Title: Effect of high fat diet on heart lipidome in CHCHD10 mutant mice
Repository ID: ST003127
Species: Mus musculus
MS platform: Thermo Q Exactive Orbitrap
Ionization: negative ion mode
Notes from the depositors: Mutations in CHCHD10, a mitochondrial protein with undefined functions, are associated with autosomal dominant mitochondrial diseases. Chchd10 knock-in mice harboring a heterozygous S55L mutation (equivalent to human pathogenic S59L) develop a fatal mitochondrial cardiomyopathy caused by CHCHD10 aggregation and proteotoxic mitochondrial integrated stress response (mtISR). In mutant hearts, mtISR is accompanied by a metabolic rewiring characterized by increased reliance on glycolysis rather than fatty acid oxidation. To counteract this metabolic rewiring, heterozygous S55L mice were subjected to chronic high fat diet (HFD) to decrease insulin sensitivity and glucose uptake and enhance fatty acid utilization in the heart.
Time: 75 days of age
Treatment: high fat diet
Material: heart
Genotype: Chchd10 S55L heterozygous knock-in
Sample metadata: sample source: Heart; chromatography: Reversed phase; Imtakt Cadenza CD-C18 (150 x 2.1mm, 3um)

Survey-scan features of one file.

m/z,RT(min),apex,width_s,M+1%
686.4768,15.47,1.4e5,12,32
836.5228,15.47,1.4e5,10,58
927.5308,15.47,1.3e5,13,-
1597.0549,15.47,6.4e4,7,-
929.5294,15.47,5.8e4,20,-
814.4947,15.49,3.9e5,12,32
909.5508,15.49,1.8e5,13,-
926.5920,15.49,1.4e5,11,55
1492.0131,15.49,6.6e4,8,-
943.4477,15.49,5.4e4,12,61
1595.0501,15.49,5.2e4,8,-
829.4639,15.51,9.8e4,11,-
949.4650,15.51,7.2e4,12,-
830.4818,15.53,3.1e5,11,-
881.4784,15.53,2.1e5,12,48
803.4618,15.53,1.1e5,13,42
875.4598,15.53,9.0e4,11,65
844.4206,15.53,5.2e4,9,78
897.4542,15.53,4.8e4,12,-
718.4822,15.55,3.6e5,13,52
831.5477,15.55,1.2e5,9,-
1068.6692,15.55,8.8e4,12,53
780.5513,15.55,7.2e4,13,-
843.4795,15.55,7.0e4,11,44
1493.0147,15.55,5.5e4,7,64
759.5664,15.55,4.9e4,12,-
1165.6910,15.57,8.3e4,15,84
792.5185,15.57,7.6e4,15,48
748.5180,15.58,3.1e5,18,24
953.5402,15.58,1.2e5,9,42
840.5085,15.58,5.6e4,11,-
848.5396,15.58,5.3e4,11,-
1263.7168,15.60,1.4e5,12,-
910.5591,15.60,9.4e4,14,-
832.5513,15.60,6.8e4,14,-
1332.7035,15.60,5.1e4,14,-
939.5263,15.62,1.3e5,11,-
265.1477,15.62,5.4e4,20,-
838.5612,15.64,1.6e5,14,48
932.9994,15.64,1.4e5,12,-
969.5650,15.64,1.4e5,13,51
839.5040,15.64,1.3e5,9,-
633.8856,15.64,4.8e4,19,-
812.5233,15.66,4.8e5,11,47
1264.7175,15.66,1.7e5,15,67
939.4888,15.66,1.2e5,13,130
1315.7129,15.66,8.6e4,14,73
690.0050,15.66,6.5e4,27,-
880.5098,15.66,6.3e4,7,-
1166.9908,15.66,4.8e4,53,-
712.4928,15.68,5.5e5,14,51
1247.7243,15.68,4.1e5,13,75
602.4825,15.68,9.1e4,12,40
914.4587,15.68,6.8e4,12,-
340.2032,15.68,6.6e4,14,-
859.4865,15.68,5.6e4,14,-
650.9498,15.68,5.6e4,27,52
931.4950,15.70,4.4e5,13,104
892.4663,15.70,1.2e5,12,61
791.4972,15.70,1.0e5,14,-
248.9217,15.70,8.9e4,21,-
860.5822,15.70,8.0e4,11,-
846.4712,15.70,7.8e4,14,-
960.4536,15.70,6.5e4,13,66
784.5492,15.70,5.7e4,15,67
1237.6980,15.70,5.4e4,11,-
742.5408,15.70,5.0e4,8,-
843.5102,15.72,3.6e5,13,42
898.4843,15.72,2.5e5,12,56
821.5292,15.72,2.5e5,14,56
860.4958,15.72,1.6e5,14,44
820.4679,15.72,1.2e5,12,33
825.5048,15.72,1.2e5,13,22
905.4820,15.72,9.6e4,13,56
811.4986,15.72,9.5e4,13,-
966.4693,15.72,8.1e4,6,46
1539.0388,15.72,8.1e4,9,92
312.1719,15.72,7.6e4,28,-
916.4745,15.72,7.1e4,15,-
780.4801,15.72,6.9e4,13,70
602.8920,15.72,5.9e4,15,-
855.4652,15.72,5.5e4,7,-
971.5751,15.72,5.3e4,12,-
928.4868,15.72,4.9e4,12,77
847.4865,15.74,3.1e5,13,45
838.5208,15.74,3.1e5,14,49
837.4929,15.74,1.5e5,13,-
1508.0905,15.74,9.7e4,12,107
714.4998,15.74,7.7e4,13,-
851.5192,15.74,6.9e4,12,76
895.4808,15.74,6.4e4,12,61
965.9966,15.74,6.2e4,15,-
902.5921,15.76,3.2e5,13,58
1517.0560,15.76,1.2e5,9,97
1530.0732,15.76,8.4e4,11,82
1535.1052,15.76,6.2e4,11,53
958.5183,15.76,5.9e4,14,-
858.5123,15.78,1.6e5,12,-
868.5315,15.78,1.4e5,7,-
915.4734,15.78,9.1e4,13,-
911.4970,15.78,9.1e4,12,-
688.4588,15.78,6.1e4,12,47
1552.0552,15.78,5.5e4,11,63
753.5990,15.78,5.4e4,8,-
740.5254,15.78,5.2e4,6,-
909.5137,15.80,9.9e4,13,-
873.4996,15.80,9.0e4,14,50
857.5167,15.80,8.5e4,10,-
890.5529,15.80,5.1e4,8,78
841.5231,15.82,3.3e5,11,-
802.5524,15.82,1.7e5,13,22
1585.1193,15.82,8.4e4,12,82
876.4861,15.82,6.5e4,9,-
1012.5506,15.84,2.0e5,7,52
795.5591,15.84,1.7e5,9,49
768.5398,15.84,1.3e5,8,30
1006.5338,15.84,1.0e5,7,57
960.5370,15.84,9.5e4,10,-
806.5356,15.84,5.7e4,21,-
893.5667,15.86,5.1e5,10,43
879.5857,15.86,3.6e5,28,16
866.5476,15.86,2.4e5,10,-
1221.7468,15.86,2.3e5,12,61
961.5514,15.86,1.8e5,8,-
856.5089,15.86,1.6e5,9,-
473.2824,15.86,5.9e4,28,-
1080.5384,15.86,5.7e4,8,89
766.5041,15.86,5.5e4,8,63
924.5016,15.86,5.2e4,7,-
778.5694,15.88,2.7e5,10,49
816.5555,15.88,9.4e4,8,-
924.5599,15.88,9.0e4,13,-
937.5451,15.88,8.9e4,8,19
953.0026,15.88,8.3e4,7,-
928.5468,15.88,7.5e4,8,-
732.5638,15.88,7.2e4,9,-
1581.0883,15.88,6.8e4,7,-
976.5048,15.88,6.3e4,8,-
810.5668,15.88,5.5e4,7,-
990.5565,15.88,5.2e4,6,-
1594.0865,15.88,5.1e4,15,98
736.4928,15.90,3.8e5,14,51
1003.5201,15.90,1.0e5,9,57
1054.5237,15.90,9.2e4,12,-
1049.5106,15.90,7.2e4,25,-
608.2463,15.90,6.3e4,5,-
1568.0661,15.90,6.3e4,17,94
869.5563,15.92,5.9e5,20,43
945.0042,15.92,7.4e4,10,-
1579.0936,15.92,7.1e4,8,-
952.5272,15.92,6.4e4,7,-
379.2682,15.92,5.7e4,19,-
997.5022,15.92,5.1e4,6,-
807.5383,15.92,5.1e4,8,-
986.5354,15.94,5.2e5,22,57
935.5350,15.94,4.4e5,21,55
797.5359,15.94,2.0e5,10,-
921.5603,15.94,2.0e5,21,34
1559.1003,15.94,1.3e5,13,94
970.5196,15.94,1.0e5,8,-
904.5398,15.94,9.3e4,3,-
925.5048,15.94,8.2e4,9,-
951.5155,15.94,5.4e4,9,-
842.5304,15.95,5.6e5,17,48
981.5225,15.95,2.3e5,16,42
964.5409,15.95,1.2e5,17,-
1002.5064,15.95,1.0e5,17,-
950.5783,15.95,7.4e4,13,-
1056.5416,15.95,7.0e4,10,-
998.4912,15.97,1.3e5,16,-
748.5685,15.97,1.2e5,9,-
991.6384,15.97,1.1e5,8,-
1038.4977,15.97,8.8e4,21,-
212.6427,15.99,3.3e5,13,-
796.5139,15.99,2.1e5,13,-
760.4929,15.99,1.8e5,13,30
988.5429,15.99,1.6e5,12,-
851.2181,15.99,1.3e5,12,25
212.5198,15.99,9.7e4,8,-
945.5081,15.99,8.3e4,10,-
934.5222,16.01,4.6e5,15,-
980.5173,16.01,4.2e5,16,-
814.5612,16.01,3.9e5,13,-
293.1759,16.01,3.5e5,113,-
847.5336,16.01,3.5e5,12,50
692.0004,16.01,2.3e5,109,-
834.5668,16.01,1.8e5,9,55
999.4944,16.01,1.8e5,9,53
1549.1175,16.01,1.6e5,7,-
1048.5059,16.01,1.4e5,15,-
212.8936,16.01,1.2e5,14,-
902.5309,16.03,3.5e5,16,55
1037.4945,16.03,1.1e5,14,-
816.5605,16.03,1.0e5,8,-
811.5346,16.03,1.0e5,7,-
1002.5501,16.03,8.2e4,17,-
851.4967,16.05,2.0e5,13,-
1055.5366,16.05,1.3e5,21,-
894.5876,16.05,9.6e4,12,-
748.4981,16.05,7.9e4,7,-
